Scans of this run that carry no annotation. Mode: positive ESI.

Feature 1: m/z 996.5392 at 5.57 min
- 87.039		12.4
- 89.054		46.5
- 102.061		17.2
- 117.084		8.8
- 124.073		24.7
- 131.062		9.0
- 133.078		100.0
- 146.085		19.6
- 155.089		12.6
- 168.097		10.2
- 175.086		9.7
- 177.101		51.7
- 199.113		6.7
- 221.124		14.6

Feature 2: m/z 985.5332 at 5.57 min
- 87.039		14.5
- 89.054		46.0
- 102.061		19.4
- 117.084		8.6
- 124.073		25.6
- 131.062		9.4
- 133.078		100.0
- 146.084		20.6
- 155.089		12.2
- 168.096		8.2
- 175.085		9.8
- 177.101		47.5
- 199.113		6.6
- 221.124		14.7

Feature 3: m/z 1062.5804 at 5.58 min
- 87.040		16.6
- 89.055		51.1
- 102.062		15.0
- 117.085		10.7
- 124.074		22.2
- 131.063		9.9
- 133.079		100.0
- 144.069		9.3
- 146.086		17.1
- 155.091		9.7
- 168.098		10.4
- 175.087		10.0
- 177.102		57.3
- 221.126		15.6

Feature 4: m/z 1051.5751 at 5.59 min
- 87.040		13.2
- 89.055		46.3
- 102.062		14.0
- 117.085		10.2
- 124.074		20.3
- 131.063		9.0
- 133.079		100.0
- 144.069		9.3
- 146.086		16.3
- 155.090		10.2
- 166.081		9.0
- 175.086		8.9
- 177.102		52.1
- 221.126		16.4

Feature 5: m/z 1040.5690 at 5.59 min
- 87.040		14.1
- 89.055		50.2
- 102.062		14.9
- 117.085		9.8
- 124.074		23.7
- 131.063		10.4
- 133.079		100.0
- 146.085		17.4
- 155.090		10.2
- 166.081		10.3
- 168.098		10.9
- 175.086		9.6
- 177.103		59.4
- 221.126		17.7

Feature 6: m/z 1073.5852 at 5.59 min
- 87.040		13.5
- 89.055		47.5
- 102.062		13.3
- 117.084		9.7
- 124.074		21.3
- 131.063		9.7
- 133.079		100.0
- 144.069		12.1
- 146.085		16.0
- 166.081		11.6
- 168.098		9.5
- 175.086		10.2
- 177.102		52.3
- 221.126		17.3

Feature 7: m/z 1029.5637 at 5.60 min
- 87.040		14.8
- 89.055		49.0
- 102.062		14.9
- 117.085		11.6
- 124.073		19.4
- 131.063		9.8
- 133.079		100.0
- 144.069		11.6
- 146.086		18.8
- 155.090		9.5
- 166.081		11.0
- 168.098		9.5
- 177.102		55.3
- 221.126		17.1

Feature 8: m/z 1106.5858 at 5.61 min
- 87.038		13.4
- 89.054		47.5
- 102.061		13.2
- 117.083		10.4
- 124.072		17.3
- 131.061		9.4
- 133.077		100.0
- 144.067		14.0
- 146.084		14.1
- 166.079		14.1
- 175.084		10.6
- 177.100		53.7
- 188.091		11.7
- 221.123		15.6

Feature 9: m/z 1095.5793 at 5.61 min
- 87.038		12.8
- 89.054		48.5
- 102.061		10.7
- 117.083		9.8
- 124.072		15.8
- 131.061		9.5
- 133.077		100.0
- 144.067		17.7
- 146.083		16.1
- 166.078		19.0
- 175.085		8.3
- 177.100		56.7
- 188.090		10.3
- 221.123		16.8

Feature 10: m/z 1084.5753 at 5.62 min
- 87.039		12.4
- 89.054		51.6
- 102.061		11.8
- 117.082		11.7
- 124.073		14.9
- 131.061		9.3
- 133.077		100.0
- 144.067		15.2
- 146.084		12.2
- 166.078		19.8
- 175.085		9.8
- 177.100		54.3
- 188.090		14.0
- 221.123		16.6

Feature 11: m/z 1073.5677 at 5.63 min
- 87.038		13.3
- 89.054		49.8
- 102.061		11.0
- 117.083		8.4
- 124.072		14.5
- 133.077		100.0
- 144.067		15.4
- 146.084		12.6
- 166.079		18.8
- 175.084		12.4
- 177.100		51.3
- 188.090		13.8
- 210.102		7.9
- 221.123		14.9

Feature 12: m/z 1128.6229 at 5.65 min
- 87.040		11.7
- 89.056		67.0
- 102.065		12.7
- 124.076		24.2
- 131.064		11.2
- 133.080		100.0
- 144.072		26.7
- 166.083		27.4
- 175.088		11.6
- 177.106		57.6
- 188.096		30.8
- 221.129		14.5
- 232.120		13.5
- 254.134		12.3

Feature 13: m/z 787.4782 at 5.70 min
- 87.046		14.3
- 89.062		56.9
- 102.069		18.3
- 124.083		33.9
- 133.088		100.0
- 144.079		28.4
- 146.096		20.5
- 155.102		12.4
- 166.092		26.7
- 168.109		11.4
- 177.115		58.5
- 188.107		19.2
- 210.120		12.2
- 221.142		18.7

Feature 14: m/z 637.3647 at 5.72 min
- 73.027		19.6
- 80.053		13.9
- 87.042		16.5
- 89.058		75.0
- 102.066		31.1
- 124.078		35.7
- 133.083		100.0
- 144.073		19.6
- 146.090		17.9
- 166.086		16.9
- 177.108		44.2
- 188.099		10.6
- 221.134		11.1
- 301.148		9.2

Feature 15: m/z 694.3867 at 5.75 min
- 73.026		14.8
- 80.052		12.9
- 87.041		16.1
- 89.056		65.4
- 102.063		31.8
- 124.076		37.1
- 133.080		100.0
- 144.071		18.6
- 146.087		20.1
- 155.093		9.0
- 166.083		20.9
- 177.105		53.0
- 188.095		12.0
- 221.129		12.2

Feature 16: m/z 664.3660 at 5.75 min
- 73.026		16.5
- 80.052		14.2
- 87.041		14.7
- 89.056		62.4
- 102.064		33.2
- 124.076		39.4
- 133.081		100.0
- 144.071		17.0
- 146.088		24.1
- 166.083		17.0
- 168.100		10.7
- 177.105		54.3
- 188.095		11.2
- 221.129		12.7

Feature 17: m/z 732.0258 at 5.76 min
- 73.026		10.5
- 80.052		11.2
- 87.041		15.2
- 89.057		58.3
- 102.064		37.4
- 124.076		35.9
- 133.081		100.0
- 144.071		15.7
- 146.088		20.6
- 155.093		10.6
- 166.083		18.2
- 177.105		49.7
- 188.095		12.8
- 221.130		10.5

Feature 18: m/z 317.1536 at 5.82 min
- 120.082		8.4
- 123.082		6.8
- 124.077		21.2
- 138.093		14.5
- 148.076		5.7
- 164.041		6.6
- 166.088		6.2
- 180.103		100.0
- 181.104		10.4
- 204.036		27.1
- 222.044		35.5
- 224.060		9.8
- 240.056		23.2
- 258.067		10.5

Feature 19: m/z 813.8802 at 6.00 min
- 73.025		14.9
- 80.051		14.4
- 87.040		17.2
- 89.055		61.4
- 102.063		37.0
- 124.074		44.9
- 133.079		100.0
- 144.070		14.3
- 146.086		28.1
- 155.091		10.9
- 166.082		14.7
- 168.098		11.0
- 177.103		55.1
- 221.127		13.6

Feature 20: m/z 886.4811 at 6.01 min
- 73.025		10.8
- 80.051		11.2
- 87.040		18.8
- 89.055		57.1
- 102.063		32.1
- 117.085		12.7
- 124.074		38.8
- 133.079		100.0
- 144.069		13.6
- 146.086		26.6
- 155.091		12.5
- 168.098		12.7
- 177.103		57.0
- 221.126		13.7

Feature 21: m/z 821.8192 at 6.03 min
- 73.025		12.1
- 80.051		12.4
- 87.040		14.5
- 89.055		59.6
- 102.063		29.1
- 124.074		42.2
- 131.063		9.6
- 133.079		100.0
- 144.069		15.4
- 146.087		26.5
- 166.081		13.2
- 168.098		12.1
- 177.103		53.2
- 221.127		12.8

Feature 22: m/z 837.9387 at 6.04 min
- 73.025		10.4
- 80.051		11.5
- 87.040		16.4
- 89.055		59.4
- 102.063		32.9
- 124.074		40.3
- 133.079		100.0
- 144.069		14.3
- 146.086		28.9
- 166.081		12.9
- 168.098		13.1
- 177.103		51.9
- 188.093		10.3
- 221.126		14.0

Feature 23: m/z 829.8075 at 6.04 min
- 73.025		15.6
- 80.051		9.9
- 87.040		15.4
- 89.055		51.3
- 102.062		32.8
- 124.074		41.2
- 133.079		100.0
- 144.069		11.9
- 146.086		27.3
- 155.091		10.5
- 166.081		13.4
- 168.098		12.7
- 177.103		49.9
- 221.126		14.0

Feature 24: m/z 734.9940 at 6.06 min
- 73.027		17.7
- 80.052		16.3
- 87.041		15.7
- 89.057		64.2
- 102.065		40.6
- 124.077		47.0
- 131.066		9.1
- 133.082		100.0
- 144.073		10.9
- 146.089		28.0
- 166.084		9.6
- 168.102		9.3
- 177.106		44.9
- 221.131		12.1

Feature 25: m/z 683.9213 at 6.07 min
- 73.027		26.6
- 80.052		17.7
- 87.042		19.2
- 89.057		70.8
- 102.065		45.8
- 124.077		49.3
- 133.082		100.0
- 144.073		10.2
- 146.089		22.1
- 155.094		11.8
- 166.085		9.1
- 168.101		8.7
- 177.107		47.0
- 221.132		12.9

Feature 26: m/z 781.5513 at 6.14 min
- 145.099		3.4
- 309.254		62.8
- 310.258		15.1
- 319.238		3.3
- 327.265		3.6
- 337.249		22.7
- 338.252		5.4
- 355.259		85.7
- 356.263		23.8
- 373.269		100.0
- 374.273		27.5
- 375.275		3.9
- 391.279		38.6
- 392.283		11.2

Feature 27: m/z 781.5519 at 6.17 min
- 133.084		12.2
- 309.254		60.6
- 310.258		17.2
- 325.249		21.4
- 326.253		12.5
- 337.250		24.2
- 355.260		89.5
- 356.263		19.9
- 371.254		55.5
- 372.257		32.4
- 373.269		100.0
- 374.272		23.0
- 391.279		41.7
- 392.284		11.1

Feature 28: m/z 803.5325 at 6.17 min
- 124.080		2.2
- 133.084		3.9
- 137.056		2.3
- 177.111		2.3
- 411.246		100.0
- 412.249		50.7
- 413.175		2.8
- 413.261		92.8
- 414.264		20.8
- 415.189		3.1
- 415.267		2.6
- 429.254		2.3
- 431.272		3.4

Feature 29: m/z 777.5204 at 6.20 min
- 89.058		12.2
- 102.066		11.8
- 133.085		27.7
- 309.253		23.0
- 325.249		37.7
- 353.246		15.7
- 355.259		39.2
- 371.254		100.0
- 372.258		27.9
- 373.269		59.0
- 374.274		16.4
- 387.210		20.1
- 389.266		14.6
- 391.280		25.4

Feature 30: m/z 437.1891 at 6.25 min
- 113.059		8.9
- 123.041		18.7
- 123.079		15.3
- 133.100		10.9
- 149.094		14.8
- 149.132		12.4
- 171.112		9.0
- 209.076		9.4
- 223.093		12.2
- 237.106		9.6
- 251.120		11.0
- 307.150		9.4
- 435.194		12.4
- 437.188		100.0

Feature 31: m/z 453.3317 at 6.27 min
- 119.085		17.8
- 121.100		21.7
- 145.099		22.2
- 147.114		14.8
- 161.130		14.1
- 173.130		14.8
- 175.147		16.1
- 177.161		35.5
- 187.147		33.5
- 189.160		25.9
- 201.162		58.3
- 205.156		100.0
- 407.326		23.4
- 413.260		33.3

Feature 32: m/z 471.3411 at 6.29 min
- 119.085		20.9
- 133.099		30.4
- 145.100		31.4
- 147.116		30.4
- 159.115		22.6
- 173.130		20.6
- 175.146		22.1
- 177.162		23.0
- 187.146		53.7
- 189.163		41.4
- 201.161		100.0
- 202.166		27.4
- 205.156		80.9
- 407.325		24.3

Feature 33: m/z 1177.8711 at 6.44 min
- 339.265		6.0
- 357.275		100.0
- 358.278		26.2
- 359.281		3.5
- 375.285		18.1
- 376.289		4.8
- 393.295		2.1
- 767.572		2.7
- 785.582		13.9
- 786.586		7.4
- 787.590		2.2

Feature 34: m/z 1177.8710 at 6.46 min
- 339.265		6.1
- 355.260		2.2
- 357.275		100.0
- 358.279		26.9
- 359.282		4.2
- 373.270		3.4
- 375.286		16.0
- 376.288		4.8
- 767.572		2.0
- 785.582		10.3
- 786.586		5.6

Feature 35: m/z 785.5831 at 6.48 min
- 195.136		2.5
- 215.177		3.2
- 221.152		2.3
- 337.250		4.7
- 339.264		8.5
- 340.268		2.3
- 355.260		13.3
- 356.262		4.1
- 357.275		100.0
- 358.278		26.6
- 359.280		3.2
- 373.269		6.7
- 374.272		2.4
- 375.284		2.8

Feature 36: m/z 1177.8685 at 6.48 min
- 339.264		4.3
- 355.263		2.2
- 357.275		100.0
- 358.279		26.7
- 359.280		5.1
- 373.274		4.0
- 375.284		17.0
- 376.291		3.7
- 393.298		2.1
- 767.572		2.7
- 785.579		10.5
- 786.585		5.3

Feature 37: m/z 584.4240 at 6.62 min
- 80.055		4.3
- 89.058		10.1
- 123.040		7.6
- 124.080		5.8
- 126.053		25.6
- 133.084		9.5
- 137.058		5.0
- 144.064		100.0
- 145.067		7.1
- 165.089		5.6
- 177.110		5.3
- 181.081		4.9
- 197.077		5.3
- 267.120		5.8

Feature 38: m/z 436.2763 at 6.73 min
- 109.099		11.7
- 123.080		17.5
- 139.007		15.6
- 145.100		12.1
- 149.096		12.0
- 165.050		9.5
- 165.089		100.0
- 166.093		18.1
- 181.083		10.9
- 209.077		12.7
- 237.106		11.2
- 264.269		32.7
- 265.270		12.3
- 299.256		9.2

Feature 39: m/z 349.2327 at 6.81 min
- 95.085		2.9
- 121.101		2.9
- 123.079		2.5
- 137.094		11.2
- 165.089		100.0
- 166.092		10.3
- 203.100		2.9
- 291.152		2.6
- 293.132		2.6
- 349.230		6.6

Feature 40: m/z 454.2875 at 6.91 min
- 83.085		3.4
- 98.985		3.5
- 123.041		5.4
- 155.008		5.8
- 179.104		4.1
- 209.080		4.5
- 223.091		4.4
- 237.107		3.8
- 239.235		3.3
- 251.122		3.4
- 267.117		3.7
- 282.276		18.4
- 313.270		100.0
- 314.274		18.8

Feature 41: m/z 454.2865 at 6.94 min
- 123.039		19.2
- 123.116		11.0
- 137.095		9.3
- 139.073		8.9
- 181.081		11.5
- 193.083		9.6
- 195.100		9.2
- 197.076		11.9
- 209.075		19.8
- 223.093		9.3
- 267.117		11.7
- 282.275		16.3
- 313.270		100.0
- 314.274		27.9

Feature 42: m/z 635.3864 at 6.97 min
- 123.040		27.5
- 133.085		18.0
- 147.042		100.0
- 147.115		17.0
- 159.115		23.4
- 165.053		19.5
- 177.110		17.2
- 187.147		18.3
- 189.163		24.2
- 197.077		19.5
- 201.163		30.7
- 249.147		18.5
- 407.325		34.8
- 435.321		24.2

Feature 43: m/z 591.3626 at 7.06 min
- 123.040		4.9
- 133.086		5.3
- 137.056		6.0
- 180.100		44.7
- 181.083		3.2
- 181.105		4.1
- 197.076		3.5
- 223.091		3.2
- 299.135		4.5
- 301.151		100.0
- 302.156		13.8
- 303.163		3.5
- 329.156		7.1
- 591.364		28.5

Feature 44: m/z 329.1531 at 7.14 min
- 97.065		100.0
- 109.065		58.5
- 109.099		42.7
- 121.101		40.2
- 123.040		28.8
- 123.081		79.2
- 139.075		43.8
- 173.129		35.9
- 181.083		34.9
- 197.077		59.5
- 225.075		30.3
- 255.120		35.4
- 312.321		49.4
- 327.173		36.9

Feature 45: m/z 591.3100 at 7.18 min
- 124.075		2.4
- 180.100		34.3
- 181.103		4.2
- 299.135		2.3
- 301.151		100.0
- 302.154		19.3
- 303.166		14.4
- 304.170		2.5
- 466.228		8.3
- 467.233		3.2

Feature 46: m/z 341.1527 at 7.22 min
- 105.033		100.0
- 107.084		6.8
- 109.064		6.9
- 109.100		6.8
- 121.101		7.9
- 123.040		7.1
- 123.079		15.0
- 163.074		90.6
- 181.080		8.5
- 183.058		8.9
- 197.078		6.3
- 209.076		25.5
- 255.123		5.8
- 341.149		7.7

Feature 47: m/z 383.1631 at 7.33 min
- 97.063		53.1
- 107.085		47.7
- 121.061		85.5
- 123.041		100.0
- 123.077		46.7
- 137.056		47.7
- 139.073		83.9
- 179.069		55.2
- 179.103		57.9
- 181.082		63.0
- 209.077		67.8
- 223.094		52.8
- 237.109		67.6
- 255.118		55.8

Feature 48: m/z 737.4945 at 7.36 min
- 89.061		4.0
- 123.040		7.2
- 137.058		7.0
- 149.132		3.6
- 181.078		4.0
- 195.135		3.9
- 197.076		5.8
- 209.079		4.0
- 249.182		4.8
- 323.270		6.3
- 341.279		5.7
- 359.290		27.6
- 360.292		7.0
- 737.493		100.0

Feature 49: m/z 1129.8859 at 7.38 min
- 149.131		2.9
- 163.147		2.5
- 169.120		3.0
- 177.162		2.6
- 195.135		3.4
- 209.151		2.6
- 249.182		2.6
- 263.197		2.8
- 323.270		5.4
- 341.280		14.6
- 342.283		3.6
- 359.290		100.0
- 360.294		26.0
- 361.298		3.6

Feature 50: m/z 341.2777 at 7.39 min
- 107.085		46.6
- 109.099		59.0
- 119.083		46.3
- 121.098		40.4
- 123.078		39.9
- 145.099		47.3
- 159.116		53.1
- 183.064		50.4
- 187.145		50.3
- 201.161		40.5
- 209.076		54.1
- 213.162		63.2
- 323.271		100.0
- 324.272		44.1

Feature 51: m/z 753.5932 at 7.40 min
- 135.115		7.6
- 149.131		14.9
- 151.110		5.8
- 163.146		10.8
- 177.162		9.9
- 181.120		6.5
- 195.135		13.6
- 209.151		6.6
- 249.183		10.2
- 263.197		7.5
- 323.270		10.3
- 341.278		15.9
- 359.290		100.0
- 360.295		26.9

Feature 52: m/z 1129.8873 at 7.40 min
- 149.130		4.8
- 177.162		5.1
- 195.136		5.3
- 197.075		5.4
- 209.149		5.8
- 237.104		3.9
- 245.219		4.1
- 263.200		4.2
- 323.268		8.0
- 341.278		22.4
- 359.290		100.0
- 360.295		27.0
- 361.299		4.2
- 735.574		3.6

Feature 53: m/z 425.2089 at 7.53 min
- 109.099		67.2
- 123.040		83.5
- 123.078		64.2
- 135.115		47.1
- 149.095		100.0
- 179.070		45.1
- 181.082		54.9
- 183.060		37.3
- 209.075		47.5
- 235.126		38.8
- 237.106		92.8
- 267.121		42.5
- 295.146		76.8
- 423.196		42.7

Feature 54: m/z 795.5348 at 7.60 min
- 123.039		6.1
- 137.057		3.3
- 139.074		2.6
- 179.100		1.8
- 181.085		1.9
- 193.081		1.6
- 197.078		3.5
- 209.077		3.1
- 223.093		2.3
- 237.109		1.7
- 255.116		1.8
- 329.153		1.8
- 415.184		1.8
- 795.534		100.0

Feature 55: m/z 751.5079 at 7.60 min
- 123.039		3.2
- 137.057		2.6
- 166.089		1.8
- 181.080		1.7
- 195.096		2.1
- 197.077		3.1
- 211.092		1.8
- 237.107		1.9
- 295.151		1.5
- 323.143		1.9
- 357.156		1.6
- 381.185		1.5
- 749.420		1.7
- 751.508		100.0

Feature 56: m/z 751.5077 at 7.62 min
- 123.040		1.7
- 123.080		1.1
- 133.085		1.3
- 139.074		1.6
- 181.083		1.8
- 197.075		1.6
- 209.078		1.7
- 211.092		1.3
- 251.124		1.3
- 255.123		1.1
- 311.139		1.2
- 749.374		1.2
- 749.417		1.2
- 751.507		100.0

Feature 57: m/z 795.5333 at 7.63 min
- 123.041		1.9
- 123.080		1.2
- 133.086		1.6
- 137.054		1.2
- 179.067		1.3
- 181.079		1.5
- 197.077		1.5
- 209.077		1.6
- 237.108		1.3
- 255.117		1.3
- 267.119		1.4
- 283.113		1.4
- 399.191		1.3
- 795.533		100.0

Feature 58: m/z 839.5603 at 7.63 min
- 115.074		1.5
- 123.039		5.1
- 123.080		2.2
- 137.056		2.1
- 195.095		2.1
- 197.076		3.7
- 209.076		1.9
- 237.106		2.1
- 255.116		2.5
- 295.150		1.5
- 311.140		2.5
- 443.217		1.8
- 477.228		1.9
- 839.559		100.0

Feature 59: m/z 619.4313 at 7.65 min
- 123.040		1.0
- 123.079		1.1
- 197.075		1.0
- 313.157		0.8
- 329.152		0.8
- 393.967		1.8
- 413.973		1.1
- 415.967		1.3
- 455.980		2.4
- 475.988		1.5
- 477.981		3.5
- 539.999		8.5
- 558.010		3.7
- 619.431		100.0

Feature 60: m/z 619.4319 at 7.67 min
- 123.039		0.9
- 209.077		0.9
- 255.116		0.7
- 329.152		0.7
- 331.948		1.1
- 393.966		1.7
- 413.971		1.6
- 415.967		1.5
- 455.984		1.7
- 475.988		2.0
- 477.982		3.6
- 540.000		6.7
- 558.009		2.5
- 619.431		100.0

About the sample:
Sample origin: Homo sapiens
Instrument: maXis
Sample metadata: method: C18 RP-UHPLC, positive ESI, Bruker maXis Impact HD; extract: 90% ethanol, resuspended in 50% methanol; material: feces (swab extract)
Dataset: feeding study
Accession: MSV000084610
